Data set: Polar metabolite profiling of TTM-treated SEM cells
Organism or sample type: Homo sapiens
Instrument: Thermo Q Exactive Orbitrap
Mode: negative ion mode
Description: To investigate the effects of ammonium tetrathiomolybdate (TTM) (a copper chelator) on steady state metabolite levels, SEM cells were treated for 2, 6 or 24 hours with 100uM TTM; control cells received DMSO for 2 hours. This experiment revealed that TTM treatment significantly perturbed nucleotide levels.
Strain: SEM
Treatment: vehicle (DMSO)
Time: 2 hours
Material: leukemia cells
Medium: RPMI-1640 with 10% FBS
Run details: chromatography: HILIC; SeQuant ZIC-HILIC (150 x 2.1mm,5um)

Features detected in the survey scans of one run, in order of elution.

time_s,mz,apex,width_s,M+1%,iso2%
589,126.019,7.5e5,33,-,-
589,588.094,3.3e5,10,-,-
589,217.016,3.2e5,9,-,-
590,319.030,1.6e6,15,14,-
590,363.073,1.5e6,14,-,-
590,230.030,1.3e6,20,-,-
590,118.998,1.1e6,16,-,-
590,191.010,3.3e5,9,-,-
592,185.009,2.1e6,16,-,-
592,181.014,8.5e5,38,-,-
592,75.010,8.3e5,8,-,-
592,421.002,3.2e5,8,-,-
592,189.004,2.7e5,10,-,-
593,97.029,6.2e5,14,-,-
593,481.540,4.4e5,10,-,-
593,209.009,3.9e5,41,-,-
593,202.012,3.3e5,17,-,-
593,273.072,3.2e5,15,-,-
593,450.105,1.9e5,12,-,-
595,160.025,1.0e6,13,-,-
595,248.077,9.7e5,18,-,-
595,308.079,9.1e5,18,-,-
595,188.028,6.8e5,29,-,-
595,88.040,5.8e5,17,-,-
595,469.083,4.7e5,10,-,-
595,378.065,4.2e5,18,-,-
595,341.109,2.9e5,10,-,-
595,487.099,2.5e5,6,-,-
595,310.056,2.5e5,12,-,-
595,466.100,2.2e5,14,-,-
596,125.024,3.2e6,14,-,-
596,279.052,2.4e6,5,-,-
596,119.035,2.1e6,14,-,-
596,168.030,1.1e6,51,-,-
596,356.062,9.7e5,15,-,-
596,218.067,8.5e5,15,-,-
596,481.039,6.6e5,20,-,-
596,469.119,6.2e5,17,-,-
596,111.045,5.6e5,24,-,-
596,338.089,5.1e5,21,-,-
596,116.035,4.3e5,31,-,-
596,191.056,3.7e5,16,-,-
596,343.067,3.3e5,25,-,-
596,458.039,3.1e5,9,-,-
596,339.035,2.8e5,24,-,-
596,260.992,2.8e5,18,-,-
596,427.109,2.7e5,16,-,-
597,357.046,1.7e6,24,19,-
597,329.051,1.6e6,25,21,-
597,204.051,1.4e6,24,-,-
597,336.109,4.0e5,18,-,-
597,253.035,3.7e5,93,-,-
597,325.067,3.1e5,10,-,-
597,370.078,3.0e5,23,-,-
597,200.056,3.0e5,7,-,-
597,385.041,2.7e5,13,-,-
598,375.074,1.2e6,16,-,-
598,442.120,7.3e5,13,-,-
598,333.082,3.5e5,18,-,-
598,381.542,2.9e5,17,-,-
598,307.083,2.5e5,8,-,-
598,203.067,2.2e5,14,-,-
598,141.055,2.1e5,14,-,-
598,165.053,1.9e5,9,-,-
600,287.040,2.3e6,29,13,-
600,262.064,1.7e6,23,24,-
600,256.046,1.6e6,22,-,-
600,353.072,1.1e6,29,-,-
600,285.025,1.1e6,46,-,-
600,220.046,9.7e5,18,-,-
600,228.015,7.3e5,15,-,-
600,428.064,5.9e5,14,-,-
600,284.041,5.6e5,27,-,-
600,268.030,5.3e5,18,-,-
600,294.082,5.1e5,63,-,-
600,613.142,5.0e5,14,-,-
600,236.049,3.9e5,21,-,-
600,390.104,3.8e5,17,-,-
600,447.077,3.4e5,32,-,-
600,109.029,3.3e5,51,-,-
600,347.042,3.0e5,6,-,-
600,268.046,2.8e5,28,-,-
600,441.088,2.5e5,15,-,-
600,246.033,2.4e5,27,-,-
600,178.014,2.3e5,7,-,-
600,411.078,2.3e5,15,-,-
601,303.035,1.1e6,55,-,-
601,219.014,1.1e6,15,-,-
601,347.122,7.9e5,17,-,-
601,145.050,7.7e5,17,-,-
601,362.072,3.4e5,29,-,-
601,393.103,3.2e5,16,-,-
601,197.983,3.0e5,7,-,-
601,406.099,3.0e5,25,-,-
601,331.030,2.9e5,17,-,-
601,266.088,2.7e5,30,-,-
601,248.973,2.6e5,13,-,-
601,434.094,2.6e5,21,-,-
602,337.105,1.4e6,18,-,-
602,423.078,1.3e6,27,-,-
602,302.533,1.0e6,15,-,-
602,186.038,7.2e5,17,-,-
602,73.029,6.4e5,17,-,-
602,225.040,4.8e5,21,-,-
602,348.056,4.0e5,18,-,-
602,628.056,2.6e5,5,-,-
602,465.088,2.4e5,17,-,-
602,329.120,2.3e5,6,-,-
602,238.035,2.2e5,16,-,-
603,435.095,4.2e5,17,-,-
603,265.075,4.0e5,29,-,-
603,258.038,3.1e5,9,-,-
603,438.125,2.9e5,17,-,-
603,398.072,2.8e5,20,-,-
603,361.018,2.4e5,6,-,-
603,391.052,2.3e5,13,-,-
604,290.051,1.8e6,18,-,-
604,303.072,7.4e5,51,-,-
604,386.072,5.7e5,51,-,-
604,335.078,4.4e5,15,-,-
604,453.088,4.2e5,24,-,-
604,400.069,2.5e5,7,-,-
604,446.094,2.4e5,13,-,-
604,330.083,2.3e5,10,-,-
605,336.074,1.6e6,12,-,-
605,351.102,6.4e5,14,-,-
605,291.083,4.4e5,107,-,-
605,392.083,3.3e5,47,-,-
605,429.067,2.9e5,13,-,-
605,170.046,2.6e5,46,-,-
605,240.015,2.5e5,21,-,-
605,130.022,2.2e5,18,-,-
605,201.051,1.9e5,9,-,-
606,98.025,4.7e5,68,-,-
606,202.072,4.4e5,30,-,-
606,336.093,3.9e5,25,-,-
606,96.009,3.5e5,43,-,-
606,143.071,2.7e5,23,-,-
606,318.046,2.1e5,12,-,-
608,252.072,2.2e6,17,-,-
608,363.056,2.1e6,17,-,-
608,316.067,1.2e6,16,-,-
608,185.045,6.5e5,66,-,-
608,218.038,3.7e5,23,-,-
608,461.093,2.7e5,8,-,-
608,118.004,2.0e5,8,-,-
609,280.067,2.4e6,14,-,-
609,250.056,2.3e6,27,12,-
609,193.014,1.3e6,10,-,-
609,113.024,9.3e5,71,-,-
609,230.066,4.9e5,29,-,-
609,433.062,2.4e5,8,-,-
610,307.047,2.5e6,5,-,-
610,309.063,2.4e6,6,-,-
610,341.072,1.9e6,28,12,-
610,257.981,1.6e6,8,-,-
610,291.072,1.6e6,13,-,-
610,337.058,1.0e6,13,-,-
610,278.057,1.0e6,6,-,-
610,148.033,8.5e5,38,-,-
610,396.970,7.5e5,37,-,-
610,351.073,4.9e5,18,-,-
610,291.053,4.9e5,17,-,-
610,307.030,4.8e5,29,-,-
610,213.004,3.3e5,18,-,-
610,418.099,2.7e5,14,-,-
610,394.099,2.5e5,16,-,-
610,479.103,2.0e5,8,-,-
611,103.040,3.0e5,24,-,-
611,190.072,2.2e5,27,-,-
612,189.040,1.7e6,15,-,-
612,380.064,1.6e6,10,-,-
612,111.008,7.8e5,14,-,-
612,379.069,5.8e5,9,-,-
612,340.067,2.7e5,22,-,-
612,442.044,2.4e5,12,-,-
613,384.057,3.5e6,17,19,-
613,101.024,1.8e6,29,-,-
613,444.058,8.2e5,19,32,-
613,481.063,3.9e5,8,-,-
613,277.020,2.9e5,17,-,-
613,138.986,2.9e5,7,-,-
613,312.072,2.2e5,9,-,-
615,149.045,2.1e5,7,-,-
616,350.089,4.7e5,22,-,-
616,207.004,4.5e5,5,-,-
616,393.048,3.7e5,21,-,-
616,247.031,2.6e5,13,-,-
616,423.058,2.6e5,12,-,-
616,347.040,2.5e5,14,-,-
616,142.014,2.1e5,7,-,-
616,294.179,2.0e5,9,-,-
617,282.082,1.0e6,17,-,-
617,215.067,3.2e5,10,-,-
617,501.072,3.1e5,16,-,-
617,261.044,2.5e5,15,-,-
617,200.997,2.4e5,24,-,-
618,598.102,7.7e5,12,23,-
618,456.992,4.5e5,10,-,-
618,534.969,3.1e5,10,-,-
